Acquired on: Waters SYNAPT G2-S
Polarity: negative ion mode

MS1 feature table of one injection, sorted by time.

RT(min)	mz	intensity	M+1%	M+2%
6.41	213.022	6.1e2	-	-
6.41	257.082	4.5e2	-	-
6.44	161.100	5.1e3	-	-
6.44	431.226	2.3e3	39	-
6.44	281.138	1.8e3	-	-
6.44	447.205	1.5e3	-	-
6.44	285.040	1.4e3	-	-
6.44	388.178	1.2e3	-	-
6.44	367.174	1.2e3	-	-
6.44	423.164	9.1e2	-	-
6.44	318.136	7.2e2	-	-
6.44	128.035	6.8e2	-	-
6.44	476.088	6.8e2	-	-
6.44	378.009	6.6e2	-	-
6.44	327.143	6.6e2	-	-
6.44	515.283	6.5e2	-	-
6.44	473.144	6.0e2	-	-
6.46	329.159	5.6e3	-	-
6.46	267.029	5.5e3	-	-
6.46	515.153	3.6e3	-	-
6.46	268.036	3.2e3	-	-
6.46	473.069	3.0e3	-	-
6.46	364.995	2.7e3	18	-
6.46	279.123	1.6e3	-	-
6.46	297.039	1.6e3	-	-
6.46	346.168	1.5e3	-	-
6.46	258.170	1.4e3	-	-
6.46	433.240	9.7e2	-	-
6.46	631.270	8.5e2	-	-
6.46	391.195	8.2e2	-	-
6.46	393.026	7.5e2	-	-
6.46	310.164	7.4e2	-	-
6.46	509.235	5.7e2	-	-
6.46	343.211	5.0e2	-	-
6.46	259.027	5.0e2	-	-
6.47	427.194	6.3e3	27	-
6.47	212.129	5.9e3	15	-
6.47	267.123	1.6e3	-	-
6.47	299.187	8.0e2	-	-
6.47	469.202	7.4e2	-	-
6.47	350.199	6.8e2	-	-
6.49	356.151	4.2e3	30	-
6.49	553.098	2.8e3	30	18
6.49	411.200	2.7e3	-	-
6.49	369.120	2.4e3	-	-
6.49	280.118	2.2e3	-	-
6.49	386.163	1.6e3	-	-
6.49	536.247	1.1e3	-	-
6.49	493.168	6.8e2	-	-
6.49	511.212	4.8e2	-	-
6.51	215.129	4.5e3	-	-
6.51	719.808	3.5e3	-	-
6.51	696.304	3.5e3	-	-
6.51	222.113	2.3e3	-	-
6.51	283.118	1.7e3	-	-
6.51	379.141	1.6e3	-	-
6.51	288.090	1.4e3	-	-
6.51	367.047	1.1e3	-	-
6.51	362.069	1.1e3	-	-
6.51	327.107	7.9e2	-	-
6.51	453.209	6.0e2	-	-
6.51	371.204	5.8e2	-	-
6.51	397.184	5.4e2	-	-
6.51	390.193	5.4e2	-	-
6.52	256.155	5.9e3	-	-
6.52	667.296	5.3e3	-	-
6.52	567.313	3.1e3	-	-
6.52	385.184	2.8e3	-	-
6.52	475.085	2.3e3	-	-
6.52	711.309	1.8e3	82	-
6.52	295.154	1.5e3	-	-
6.52	437.178	1.4e3	-	-
6.52	265.108	1.3e3	-	-
6.52	268.155	1.1e3	-	-
6.52	241.017	1.1e3	-	-
6.52	403.194	9.9e2	-	-
6.52	328.120	8.8e2	-	-
6.52	315.180	6.8e2	-	-
6.52	455.185	5.9e2	-	-
6.52	277.109	4.6e2	-	-
6.54	419.226	3.1e3	23	-
6.54	201.113	1.4e3	-	-
6.54	349.200	1.3e3	-	-
6.54	313.164	1.2e3	-	-
6.54	373.184	1.1e3	-	-
6.54	265.143	1.0e3	-	-
6.54	602.224	8.6e2	-	-
6.54	392.990	7.3e2	-	-
6.54	311.149	7.0e2	-	-
6.56	955.484	2.8e3	-	-
6.56	299.056	2.5e3	-	-
6.56	346.167	1.9e3	31	-
6.56	333.148	1.4e3	-	-
6.56	375.013	1.2e3	-	-
6.56	356.029	8.7e2	-	-
6.56	957.489	8.5e2	-	-
6.56	393.154	7.5e2	-	-
6.56	181.123	7.4e2	-	-
6.56	307.119	5.6e2	-	-
6.56	351.107	5.4e2	-	-
6.58	215.129	4.7e3	-	-
6.58	403.231	3.6e3	23	-
6.58	288.126	2.6e3	20	-
6.58	421.187	1.0e3	-	-
6.58	350.163	8.1e2	-	-
6.58	236.092	6.8e2	-	-
6.58	239.165	5.7e2	-	-
6.58	327.180	5.1e2	-	-
6.59	225.149	4.7e3	-	-
6.59	299.095	2.6e3	20	-
6.59	397.059	2.0e3	17	-
6.59	162.023	2.0e3	-	-
6.59	455.189	1.5e3	-	-
6.59	499.173	9.2e2	-	-
6.59	343.138	7.7e2	-	-
6.59	358.169	5.4e2	-	-
6.59	279.159	4.5e2	-	-
6.62	227.128	6.5e3	18	-
6.62	199.134	2.4e3	-	-
6.62	268.154	2.3e3	-	-
6.62	193.035	2.1e3	-	-
6.62	385.084	1.9e3	-	-
6.62	443.188	1.8e3	-	-
6.62	491.152	1.7e3	-	-
6.62	415.094	1.3e3	-	-
6.62	249.111	1.2e3	-	-
6.62	426.181	7.4e2	-	-
6.62	383.042	6.7e2	-	-
6.62	306.136	5.7e2	-	-
6.62	439.152	4.9e2	-	-
6.62	534.235	4.8e2	-	-
6.62	412.176	4.6e2	-	-
6.64	351.147	5.3e3	-	-
6.64	406.188	3.3e3	-	-
6.64	404.172	3.2e3	-	-
6.64	513.136	3.2e3	-	-
6.64	269.139	2.8e3	-	-
6.64	266.139	1.9e3	-	-
6.64	225.113	1.8e3	-	-
6.64	451.194	1.5e3	-	-
6.64	423.202	1.3e3	-	-
6.64	251.128	1.3e3	-	-
6.64	314.106	1.2e3	-	-
6.64	269.175	1.0e3	-	-
6.64	283.190	1.0e3	-	-
6.64	298.052	7.3e2	-	-
6.64	391.147	6.7e2	-	-
6.64	395.204	5.0e2	-	-
6.64	527.030	4.2e2	-	-
6.66	270.170	5.5e3	-	-
6.66	402.168	3.9e3	-	-
6.66	157.123	2.9e3	-	-
6.66	367.138	2.6e3	-	-
6.66	513.066	2.0e3	-	-
6.66	451.157	1.7e3	-	-
6.66	387.164	9.9e2	-	-
6.66	367.211	8.4e2	-	-
6.66	373.258	7.0e2	-	-
6.66	325.201	6.5e2	-	-
6.66	460.229	5.5e2	-	-
6.67	271.154	2.5e3	-	-
6.67	365.158	2.0e3	-	-
6.67	297.169	1.9e3	-	-
6.67	377.155	1.4e3	-	-
6.67	368.149	1.1e3	26	-
6.67	273.170	1.0e3	-	-
6.67	389.215	9.4e2	-	-
6.67	425.216	8.1e2	-	-
6.67	293.139	5.9e2	-	-
6.67	155.108	5.7e2	-	-
6.69	503.186	3.7e3	-	-
6.69	379.140	3.0e3	-	-
6.69	319.121	1.7e3	23	-
6.69	179.108	1.2e3	-	-
6.69	264.127	7.5e2	-	-
6.69	339.180	7.2e2	-	-
6.69	431.168	7.1e2	-	-
6.69	955.480	6.8e2	-	-
6.69	427.231	6.2e2	-	-
6.69	412.202	5.1e2	-	-
6.69	535.048	4.3e2	-	-
6.71	544.290	5.2e3	30	-
6.71	417.210	5.1e3	23	-
6.71	275.004	4.4e3	12	17
6.71	464.179	2.5e3	-	-
6.71	376.995	2.4e3	21	-
6.71	267.159	2.1e3	-	-
6.71	509.235	1.9e3	-	-
6.71	263.128	1.5e3	-	-
6.71	495.256	1.1e3	-	-
6.71	361.164	9.6e2	-	-
6.71	429.246	8.9e2	-	-
6.71	400.178	7.6e2	-	-
6.71	365.195	6.8e2	-	-
6.71	349.124	6.4e2	-	-
6.71	317.068	6.2e2	-	-
6.72	212.129	7.2e3	-	-
6.72	305.159	4.1e3	-	-
6.72	265.144	3.6e3	-	-
6.72	429.210	3.4e3	21	-
